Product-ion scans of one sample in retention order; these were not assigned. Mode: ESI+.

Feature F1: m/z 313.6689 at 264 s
# m/z	Height
302.113	0.11
301.130	0.60
274.142	0.16
273.135	1.00
273.098	0.21
251.220	0.07
231.117	0.08
217.073	0.07
211.146	0.06
206.051	0.23
205.041	0.06
188.045	0.12
183.150	0.07
178.126	0.06
172.037	0.06
155.084	0.07
116.072	0.93
86.094	0.08

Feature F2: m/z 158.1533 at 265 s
# m/z	Height
158.155	1.00
102.088	0.13

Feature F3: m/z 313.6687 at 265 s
# m/z	Height
303.119	0.10
301.139	0.19
301.117	0.15
297.137	0.09
295.223	0.14
281.126	0.08
277.188	0.08
273.132	0.30
267.112	0.09
256.131	0.07
239.134	0.06
231.124	0.14
206.053	0.11
205.078	0.09
200.164	0.11
188.047	0.11
183.118	0.11
116.070	1.00

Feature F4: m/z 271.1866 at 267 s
# m/z	Height
271.188	1.00
254.085	0.06
211.159	0.14
205.189	0.08
175.090	0.10

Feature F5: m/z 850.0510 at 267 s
# m/z	Height
850.047	0.83
848.424	0.12
847.389	0.16
834.416	0.14
809.006	0.17
808.962	0.14
807.989	1.00
583.973	0.16
559.309	0.11
497.260	0.14
329.137	0.13
326.211	0.11
320.918	0.12
244.136	0.21
229.153	0.14
221.957	0.11
221.114	0.10
215.139	0.16

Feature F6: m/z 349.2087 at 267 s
# m/z	Height
327.145	0.23
326.189	0.12
259.118	0.25
255.095	0.15
253.110	0.25
234.130	0.16
231.119	1.00
229.155	0.37
221.081	0.17
211.143	0.24
206.080	0.14
203.131	0.25
199.147	0.23
183.147	0.27
166.089	0.18
153.055	0.19
132.089	0.13
108.080	0.21

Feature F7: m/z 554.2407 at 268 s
# m/z	Height
361.180	0.09
360.191	0.22
326.207	0.26
311.143	0.09
294.110	0.09
293.111	0.38
292.110	1.00
292.068	0.13
265.111	0.16
264.115	0.48
245.113	0.14
240.047	0.09
230.159	0.10
229.164	0.20
215.139	0.10
214.067	0.09
185.081	0.09
167.065	0.10

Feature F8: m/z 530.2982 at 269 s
# m/z	Height
530.304	1.00
528.291	0.21
376.198	0.25
361.113	0.19
356.674	0.20
347.231	0.19
344.127	0.17
303.159	0.32
287.179	0.21
269.098	0.25
230.159	0.16
229.156	0.94
218.055	0.16
213.111	0.16
195.084	0.16
173.123	0.24
155.072	0.17
120.079	0.27

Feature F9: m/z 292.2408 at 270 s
# m/z	Height
292.237	1.00
276.923	0.04
276.209	0.14
275.204	0.07
274.093	0.13
205.113	0.13
192.031	0.19
175.095	0.14
172.076	0.16

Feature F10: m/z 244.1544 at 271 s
# m/z	Height
244.157	0.59
230.111	0.36
227.158	0.47
216.157	0.41
209.155	0.25
199.891	0.07
198.151	1.00
132.866	0.14
132.101	0.15
86.092	0.32

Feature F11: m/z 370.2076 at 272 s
# m/z	Height
339.170	0.06
302.154	0.06
302.114	0.05
301.129	0.39
301.082	0.04
275.141	0.06
274.136	0.15
273.133	1.00
230.159	0.16
229.152	0.91
211.142	0.04
206.056	0.11
206.026	0.05
188.046	0.06
183.152	0.19
178.062	0.08
160.044	0.05
132.100	0.13

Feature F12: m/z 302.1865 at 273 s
# m/z	Height
302.188	1.00
285.169	0.09
266.171	0.10
258.194	0.22
242.084	0.08
236.217	0.13
230.096	0.12
229.136	0.09
191.164	0.18
187.110	0.14
179.157	0.11
175.123	0.12
171.117	0.13
159.079	0.15
137.113	0.14
130.050	0.18
119.087	0.11
116.068	0.09

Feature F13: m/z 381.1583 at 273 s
# m/z	Height
381.156	1.00
337.036	0.36
303.114	0.24
301.129	0.40
288.206	0.26
286.173	0.21
282.120	0.24
280.136	0.26
273.118	0.22
223.063	0.20
214.094	0.21
191.109	0.21
185.089	0.24
183.148	0.20
178.060	0.39
173.120	0.23
116.072	0.25
105.035	0.21

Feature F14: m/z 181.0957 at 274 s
# m/z	Height
181.098	1.00
163.075	0.11
137.107	0.09
98.080	0.04

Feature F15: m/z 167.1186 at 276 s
# m/z	Height
167.120	1.00
150.056	0.14
143.998	0.24
131.055	0.12
125.990	0.15
102.971	0.04
84.959	0.18

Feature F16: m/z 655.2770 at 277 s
# m/z	Height
655.273	1.00
652.408	0.09
596.264	0.17
538.253	0.08
537.260	0.14
478.237	0.09
440.253	0.08
382.230	0.08
359.162	0.09
278.186	0.09
268.249	0.08
244.130	0.12
230.117	0.10
229.154	0.11
223.070	0.09
213.154	0.09
197.131	0.09
132.102	0.09

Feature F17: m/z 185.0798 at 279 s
# m/z	Height
179.115	1.00

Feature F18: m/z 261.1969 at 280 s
# m/z	Height
261.195	1.00
247.052	0.02
246.070	0.02
243.192	0.03
239.117	0.02
203.143	0.04
191.129	0.02
179.118	0.02
179.105	0.02
177.138	0.02
175.108	0.02
174.111	0.03
165.106	0.02
162.131	0.02
161.111	0.02
154.008	0.02
123.095	0.02
113.917	0.02

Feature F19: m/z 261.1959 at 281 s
# m/z	Height
261.196	1.00
243.189	0.07
243.123	0.06
219.187	0.05
204.159	0.05
203.159	0.15
203.127	0.04
200.048	0.06
148.105	0.06
113.058	0.04
91.052	0.11

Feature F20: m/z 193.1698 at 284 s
# m/z	Height
193.169	1.00
137.111	0.23

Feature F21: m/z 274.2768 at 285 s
# m/z	Height
234.047	0.19
233.130	0.19
229.105	0.91
228.957	0.66
197.188	1.00
179.148	1.00
175.155	0.61

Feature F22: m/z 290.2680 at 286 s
# m/z	Height
290.267	0.96
273.186	0.14
253.218	0.15
252.160	0.14
251.152	0.36
245.197	0.05
243.170	0.20
242.250	1.00
242.210	0.20
235.203	0.21
224.161	0.20
223.156	0.40
211.205	0.13
193.103	0.19
165.006	0.24
118.080	0.12
116.066	0.27
84.035	0.24

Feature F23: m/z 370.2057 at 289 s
# m/z	Height
341.080	0.04
308.193	0.05
302.123	0.05
301.128	0.34
288.132	0.05
274.147	0.09
273.133	0.73
273.084	0.07
232.083	0.05
231.121	0.08
230.158	0.11
229.153	1.00
214.935	0.05
211.142	0.06
205.079	0.05
190.088	0.06
188.048	0.11
116.055	0.05

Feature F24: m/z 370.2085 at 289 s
# m/z	Height
351.195	0.17
329.009	0.11
312.192	0.08
301.131	0.24
274.141	0.15
273.139	0.47
229.155	1.00
221.174	0.08
213.124	0.12
211.152	0.11
211.124	0.12
206.036	0.17
196.083	0.14
194.122	0.12
190.104	0.09
187.947	0.11
146.037	0.11
86.091	0.12

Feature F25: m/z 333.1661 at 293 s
# m/z	Height
331.180	0.50
315.182	0.51
304.127	0.76
290.180	0.65
279.226	0.68
277.109	0.66
257.039	0.82
233.140	0.82
220.132	1.00
205.096	0.25
201.127	0.76
130.069	0.53
106.052	0.79
87.089	0.81

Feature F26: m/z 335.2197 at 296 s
# m/z	Height
335.218	1.00
292.102	0.07
291.084	0.10
265.120	0.09
264.099	0.08
244.126	0.10
237.142	0.09
234.157	0.10
229.155	0.07
217.136	0.08
189.114	0.05
171.147	0.05
117.996	0.09
102.060	0.10

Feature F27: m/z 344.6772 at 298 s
# m/z	Height
336.159	0.08
336.128	0.07
335.153	0.33
325.237	0.07
321.072	0.05
268.074	0.25
267.081	0.05
267.048	0.06
251.209	0.06
250.070	0.05
211.142	0.09
183.150	0.07
165.138	0.07
163.069	0.05
133.057	0.07
117.078	0.12
116.071	1.00
116.042	0.09

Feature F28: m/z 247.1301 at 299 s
# m/z	Height
247.130	1.00
245.147	0.04
240.910	0.07
229.117	0.12
213.188	0.15
189.061	0.11
134.005	0.08
125.087	0.10
124.086	0.07

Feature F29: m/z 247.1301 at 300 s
# m/z	Height
247.130	1.00
230.108	0.07
213.048	0.13
205.823	0.05

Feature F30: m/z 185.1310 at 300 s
# m/z	Height
163.113	0.60
160.966	1.00
140.071	0.87
139.067	0.90

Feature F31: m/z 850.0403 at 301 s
# m/z	Height
850.044	0.17
809.994	0.10
809.012	0.09
807.998	1.00
695.994	0.08
675.989	0.17
632.354	0.07
505.056	0.07
362.194	0.09
359.941	0.07
349.222	0.07
276.163	0.08
248.921	0.07
247.927	0.08
247.006	0.09
198.137	0.07
173.088	0.06
154.992	0.09

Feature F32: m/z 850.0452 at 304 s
# m/z	Height
850.049	0.37
808.982	0.12
807.999	1.00
676.944	0.08
675.988	0.20
603.914	0.09
583.958	0.07
563.958	0.10
523.941	0.10
471.960	0.08
431.918	0.09
359.944	0.10
328.982	0.10
318.926	0.09
291.923	0.10
251.136	0.07
245.935	0.14
176.996	0.10

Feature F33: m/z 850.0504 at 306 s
# m/z	Height
850.058	0.31
809.012	0.23
807.997	1.00
807.885	0.09
675.979	0.14
564.962	0.06
489.269	0.07
440.006	0.10
412.188	0.08
391.939	0.14
368.951	0.07
319.930	0.08
299.933	0.08
271.934	0.08
271.098	0.12
217.125	0.07
215.761	0.08
173.994	0.08

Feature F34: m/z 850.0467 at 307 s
# m/z	Height
809.012	0.17
808.004	1.00
675.981	0.11
655.966	0.06
655.197	0.07
650.967	0.06
562.277	0.06
534.707	0.06
502.040	0.08
431.955	0.07
391.927	0.08
348.972	0.08
328.971	0.07
324.183	0.06
246.100	0.06
195.107	0.06
177.987	0.07
165.947	0.06

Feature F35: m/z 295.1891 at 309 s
# m/z	Height
279.928	0.35
277.210	0.40
240.154	0.36
239.122	1.00
237.152	0.32
229.157	0.35
227.164	0.45
222.120	0.44
221.123	0.56
221.096	0.72
215.108	0.50
212.140	0.46
207.119	0.43
179.118	0.37
168.182	0.34
164.924	0.62
120.080	0.53
85.031	0.47

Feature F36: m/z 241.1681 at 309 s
# m/z	Height
241.169	1.00
235.025	0.08
225.132	0.24
223.091	0.08
222.194	0.14
215.024	0.10
188.071	0.10
185.119	0.04
142.945	0.05
117.054	0.11
107.046	0.11
107.033	0.11

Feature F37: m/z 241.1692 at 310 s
# m/z	Height
227.125	0.76
225.125	0.58
219.072	0.55
197.171	0.64
181.128	0.61
181.092	1.00
149.129	0.43
109.100	0.68
109.063	0.59
87.076	0.57

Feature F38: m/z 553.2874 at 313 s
# m/z	Height
484.280	0.07
416.209	0.14
415.212	0.51
341.209	0.08
309.136	0.07
282.155	0.09
281.145	0.20
230.121	0.07
213.158	0.09
195.101	0.12
191.040	0.10
147.107	0.07
139.086	1.00
137.109	0.11
120.087	0.14
119.086	0.54
116.078	0.09
104.053	0.17

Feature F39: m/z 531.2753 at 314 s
# m/z	Height
531.272	0.28
415.217	0.13
411.179	0.06
397.207	0.09
368.660	0.05
307.112	0.05
263.130	0.23
229.156	0.08
185.089	0.05
169.135	0.05
135.086	0.08
135.065	0.04
133.066	0.22
123.116	0.05
119.085	1.00
118.089	0.05
116.046	0.05
111.045	0.06

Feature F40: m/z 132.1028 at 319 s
# m/z	Height
132.102	1.00
86.092	0.15

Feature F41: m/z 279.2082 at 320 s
# m/z	Height
279.208	1.00
277.238	0.02
277.196	0.02
265.140	0.01
257.073	0.01
248.183	0.03
247.178	0.14
234.094	0.01
233.159	0.01
219.182	0.04
191.157	0.02
164.130	0.02
163.122	0.02
150.029	0.02
135.094	0.01
116.073	0.02
105.071	0.02
92.131	0.01

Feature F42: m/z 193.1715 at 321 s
# m/z	Height
193.168	1.00
137.113	0.08

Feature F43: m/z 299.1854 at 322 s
# m/z	Height
299.183	1.00
297.140	0.29
283.158	0.13
280.243	0.28
279.225	0.13
263.274	0.24
257.249	0.17
96.921	0.17

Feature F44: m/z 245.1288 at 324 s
# m/z	Height
189.080	0.83
186.909	0.62
172.111	0.88
125.066	0.74
120.082	1.00
109.100	0.72

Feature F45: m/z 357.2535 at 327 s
# m/z	Height
357.253	1.00
355.242	0.06
340.247	0.07
321.007	0.07
319.106	0.07
314.123	0.09
302.198	0.21
301.194	0.20
270.176	0.11
227.107	0.10
219.182	0.08
212.146	0.15
211.105	0.08
200.138	0.09
184.075	0.06
169.098	0.13
161.070	0.06
147.824	0.06

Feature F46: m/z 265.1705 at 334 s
# m/z	Height
218.961	1.00
187.125	0.49
174.118	0.56
143.052	0.21

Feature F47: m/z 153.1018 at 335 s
# m/z	Height
153.101	1.00
107.048	0.21

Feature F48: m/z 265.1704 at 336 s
# m/z	Height
259.122	0.49
247.132	0.29
231.146	0.52
217.069	0.49
214.860	0.51
171.070	0.36
147.110	0.48
144.085	0.61
139.156	0.46
111.068	0.63
110.072	1.00

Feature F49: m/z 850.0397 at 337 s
# m/z	Height
850.052	0.31
818.393	0.08
809.012	0.17
808.004	1.00
767.941	0.07
675.991	0.19
655.936	0.08
563.964	0.07
543.982	0.07
431.949	0.07
412.956	0.08
359.945	0.08
348.169	0.08
319.933	0.07
236.961	0.09
217.139	0.09
189.065	0.07
175.987	0.08

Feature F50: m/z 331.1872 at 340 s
# m/z	Height
331.187	1.00
312.300	0.03
302.854	0.03
289.996	0.03
279.239	0.04
276.160	0.16
275.124	0.07
263.948	0.05
244.128	0.05

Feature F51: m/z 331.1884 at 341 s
# m/z	Height
331.188	1.00
311.244	0.02
307.083	0.02
279.095	0.02
277.168	0.03
276.155	0.09
268.079	0.03
258.853	0.03
244.142	0.06
104.052	0.05

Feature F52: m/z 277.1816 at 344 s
# m/z	Height
263.168	0.07
260.070	0.05
252.932	0.05
250.185	0.06
222.124	0.11
221.114	1.00
221.072	0.09
204.120	0.08
203.090	0.06
191.071	0.10
179.105	0.07
166.051	0.12
165.056	0.18
163.064	0.09
160.059	0.05
151.085	0.07
125.064	0.16

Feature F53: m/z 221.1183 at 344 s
# m/z	Height
221.121	1.00
204.038	0.07
193.100	0.09
175.078	0.08
165.056	0.18

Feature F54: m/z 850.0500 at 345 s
# m/z	Height
850.048	0.36
810.010	0.07
809.009	0.18
808.006	1.00
807.890	0.07
758.979	0.08
676.998	0.10
675.948	0.13
592.016	0.07
543.976	0.14
476.040	0.08
453.969	0.10
451.940	0.09
437.202	0.24
335.883	0.09
246.924	0.07
245.919	0.09
245.896	0.08

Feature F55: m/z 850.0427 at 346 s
# m/z	Height
810.026	0.07
809.020	0.18
808.004	1.00
807.869	0.07
675.992	0.21
655.982	0.09
623.031	0.09
543.933	0.07
523.950	0.07
431.186	0.08
411.947	0.08
339.945	0.11
328.990	0.07
320.836	0.08
245.922	0.07
244.095	0.10
218.863	0.08
173.994	0.07

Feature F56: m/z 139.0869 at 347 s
# m/z	Height
139.088	1.00
121.078	0.22

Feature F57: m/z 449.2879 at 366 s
# m/z	Height
449.289	1.00
437.069	0.08
427.180	0.06
382.240	0.08
354.985	0.11
339.205	0.07
317.141	0.07
303.214	0.12
253.050	0.07
212.899	0.10
171.099	0.08
130.097	0.18

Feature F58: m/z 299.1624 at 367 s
# m/z	Height
277.076	0.58
257.227	0.82
257.077	0.79
254.252	0.65
245.224	0.93
241.199	0.32
233.219	1.00
179.203	0.55
81.069	0.56

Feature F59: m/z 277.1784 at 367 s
# m/z	Height
275.127	0.51
235.161	0.76
222.114	0.45
221.120	1.00
219.108	0.63
212.867	0.39
204.012	0.46
172.107	0.27
161.873	0.36
159.118	0.98
159.073	0.44

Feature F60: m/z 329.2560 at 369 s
# m/z	Height
329.256	1.00
324.671	0.04
295.112	0.13
248.095	0.10
246.954	0.14
244.131	0.09
229.171	0.15
229.141	0.06
226.120	0.10
207.880	0.11
203.154	0.42
195.096	0.12
179.168	0.13
143.045	0.08
116.063	0.12
104.051	0.09
93.070	0.10

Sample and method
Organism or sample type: Staphylococcus saprophyticus
Acquired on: maXis
Preparation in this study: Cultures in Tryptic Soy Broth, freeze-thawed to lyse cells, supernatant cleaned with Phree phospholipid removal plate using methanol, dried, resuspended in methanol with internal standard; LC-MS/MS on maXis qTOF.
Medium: Tryptic Soy Broth
Setting: healthy human skin isolate
Extract: methanol
Material: bacterial culture supernatant extract
Dataset: Staphylococcus healthy skin isolates
